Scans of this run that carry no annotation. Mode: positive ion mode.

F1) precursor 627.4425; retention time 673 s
389.2503   1053; 409.2712   1544; 447.2899   1427; 467.3145   912;
496.3228   1076; 560.0186   1274; 621.4092   1158; 624.0338   10000;
624.3828   1392; 625.0430   2362; 625.3127   1368; 625.3932   912

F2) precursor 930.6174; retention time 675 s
87.0434   285; 99.0814   415; 117.0900   365; 157.1217   676;
175.1283   347; 184.0752   437; 186.1249   379; 233.1743   365;
475.2919   646; 533.3294   585; 563.3768   513; 577.5211   650;
579.5359   318; 591.3644   437; 592.3765   278; 603.5372   542;
605.5550   307; 649.4009   361; 707.4179   350; 707.4542   610;
760.5847   285; 765.4981   329; 795.5430   300; 823.5294   506;
824.5422   282; 928.1417   643; 928.6327   516; 930.6176   10000

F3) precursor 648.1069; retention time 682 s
252.2671   1182; 264.2694   10000; 265.2734   1389; 282.2793   1814;
283.2859   343; 614.6123   229; 632.6348   1207; 633.6406   324;
648.1053   1808

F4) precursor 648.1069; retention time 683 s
252.2693   1290; 264.2695   10000; 265.2736   1511; 282.2783   1888;
283.2795   422; 368.3903   248; 614.6214   412; 632.6323   1127;
633.6382   288; 648.1053   1986

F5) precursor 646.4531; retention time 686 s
252.2692   1104; 264.2693   10000; 265.2724   1176; 282.2808   2507;
283.2862   342; 292.3052   226; 368.3889   261; 380.2458   424;
389.2507   248; 409.2619   351; 438.2911   206; 447.2959   410;
614.6279   533; 632.6354   1022; 633.6360   255

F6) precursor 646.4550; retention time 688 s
252.2706   1346; 264.2704   10000; 265.2712   570; 282.2808   1771;
614.6272   363; 621.4146   299; 632.6359   1315; 633.6364   204

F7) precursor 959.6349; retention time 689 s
87.0461   528; 117.0942   376; 157.1218   703; 175.1374   330;
417.2565   295; 447.2943   369; 475.2825   373; 505.3408   431;
563.3782   427; 589.3509   318; 591.3708   380; 603.5443   353;
604.5369   632; 649.4131   703; 679.4650   361; 707.4544   435;
737.5022   528; 765.5016   369; 823.5356   512; 881.5693   318;
957.1714   815; 957.6674   345; 959.6417   10000

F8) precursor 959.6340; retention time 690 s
87.0415   463; 99.0807   501; 157.1254   496; 175.1340   545;
233.1722   452; 475.2937   551; 505.3305   430; 591.3780   937;
603.5500   441; 737.4976   534; 765.4973   479; 823.5443   694;
957.1544   545; 957.6589   463; 959.6376   10000

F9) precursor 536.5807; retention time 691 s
282.2807   818; 284.2897   407; 285.3018   321; 534.5573   374;
534.5985   845; 536.5792   10000

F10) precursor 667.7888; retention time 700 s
389.2504   740; 409.7700   840; 438.2890   771; 510.3279   611;
621.4155   580; 667.7888   10000

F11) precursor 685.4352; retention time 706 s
683.4408   227; 685.4364   10000

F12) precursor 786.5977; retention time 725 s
146.9803   400; 184.0741   10000; 185.0772   247; 186.0781   307;
724.4917   383; 783.5179   270; 783.5726   648; 786.5927   1025

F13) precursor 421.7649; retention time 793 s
86.0956   4731; 116.9848   1658; 124.9998   6445; 130.9997   2522;
153.0222   2549; 157.0217   2252; 163.0153   10000; 167.0089   1699;
167.0396   1770; 171.0011   1658; 174.9899   5933; 181.0235   2634;
184.0739   7168; 189.0063   6758; 191.0051   2947; 199.0056   1799;
201.0057   2366; 203.0216   3215; 225.0413   2252; 271.9832   1714;
321.2180   2125; 334.1720   5366; 335.1671   6685; 337.2059   1643;
339.2202   4788; 352.1833   1699; 353.1803   2507; 357.2313   3032

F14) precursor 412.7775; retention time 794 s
86.0967   722; 124.9982   784; 136.9288   276; 154.9408   436;
163.0150   1703; 172.9535   360; 181.0255   498; 184.0735   663;
198.9678   231; 224.1064   208; 250.9356   214; 319.1960   1425;
320.1966   385; 321.2084   284; 337.2050   10000; 338.2091   2441;
339.2185   1320; 341.2383   673; 355.2140   1953; 356.2158   385;
357.2315   537; 358.2333   284; 359.2461   963; 360.2470   319;
365.2337   450

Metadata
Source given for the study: food metagenome
Mass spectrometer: maXis
Study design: Untargeted LC-MS/MS metabolomics of a plate of diverse complex food samples from the Global FoodOmics project. Each run is a different food item extracted with ethanol; no treatment comparison is designed.
Preparation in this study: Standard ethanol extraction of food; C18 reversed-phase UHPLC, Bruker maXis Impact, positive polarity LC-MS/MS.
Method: C18 RP-UHPLC, positive polarity, maXis Impact
Extract: ethanol
Material: food
Study: GFOP - Food - Plate9 complex
Tags: Global FoodOmics, GFOP, food, complex, metabolome, microbiome
